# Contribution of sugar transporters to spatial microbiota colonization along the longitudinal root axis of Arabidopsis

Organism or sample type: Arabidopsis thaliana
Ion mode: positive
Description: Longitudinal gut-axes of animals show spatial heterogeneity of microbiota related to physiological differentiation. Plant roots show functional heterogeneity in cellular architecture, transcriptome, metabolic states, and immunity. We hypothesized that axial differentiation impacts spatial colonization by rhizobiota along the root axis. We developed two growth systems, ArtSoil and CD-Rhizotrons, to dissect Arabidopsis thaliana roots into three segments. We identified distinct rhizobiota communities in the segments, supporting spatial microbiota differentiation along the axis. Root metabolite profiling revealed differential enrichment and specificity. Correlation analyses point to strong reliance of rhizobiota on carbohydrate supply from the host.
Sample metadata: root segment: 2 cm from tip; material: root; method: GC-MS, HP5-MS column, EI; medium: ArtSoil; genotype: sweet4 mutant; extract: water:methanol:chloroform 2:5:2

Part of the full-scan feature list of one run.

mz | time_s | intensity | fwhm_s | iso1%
134.0 | 1023 | 1.7e4 | 2 | -
71.1 | 1023 | 1.6e4 | 2 | -
341.3 | 1023 | 6.8e5 | 2 | 26
356.3 | 1023 | 9.1e4 | 2 | 29
313.2 | 1023 | 4.4e4 | 1 | 25
202.1 | 1025 | 3.9e4 | 2 | 22
227.0 | 1026 | 3.9e4 | 2 | 19
211.0 | 1026 | 2.7e4 | 2 | 15
243.1 | 1026 | 2.4e4 | 3 | 26
191.1 | 1026 | 1.6e4 | 2 | 21
299.1 | 1026 | 4.7e4 | 2 | 26
315.1 | 1026 | 2.8e4 | 2 | 27
242.1 | 1027 | 3.4e4 | 2 | -
156.0 | 1027 | 2.4e4 | 2 | 19
414.2 | 1027 | 1.1e5 | 1 | 36
333.1 | 1032 | 3.9e4 | 2 | 37
103.0 | 1032 | 1.9e4 | 2 | 11
355.1 | 1037 | 1.7e4 | 2 | 37
315.1 | 1070 | 1.7e4 | 2 | 29
73.1 | 1075 | 5.2e4 | 2 | 11
387.1 | 1075 | 3.3e4 | 2 | 35
299.1 | 1075 | 4.2e4 | 2 | 25
73.1 | 1094 | 4.3e4 | 3 | 11
281.0 | 1094 | 2.9e4 | 2 | 29
221.1 | 1094 | 2.8e4 | 2 | 24
355.1 | 1094 | 2.6e4 | 2 | 36
429.1 | 1094 | 2.3e4 | 2 | -
204.1 | 1141 | 2.6e4 | 2 | 24
73.1 | 1148 | 4.4e4 | 2 | -
221.1 | 1148 | 3.9e4 | 2 | 24
281.0 | 1148 | 3.7e4 | 2 | 30
355.1 | 1148 | 4.9e4 | 2 | -
429.1 | 1148 | 2.4e4 | 2 | 44
356.1 | 1148 | 2.0e4 | 2 | -
186.1 | 1171 | 2.9e4 | 2 | 15
361.2 | 1198 | 2.3e6 | 2 | 33
217.1 | 1198 | 7.3e5 | 2 | 24
73.1 | 1198 | 5.4e5 | 2 | 8
147.1 | 1198 | 3.6e5 | 2 | 17
271.1 | 1198 | 2.8e5 | 2 | 24
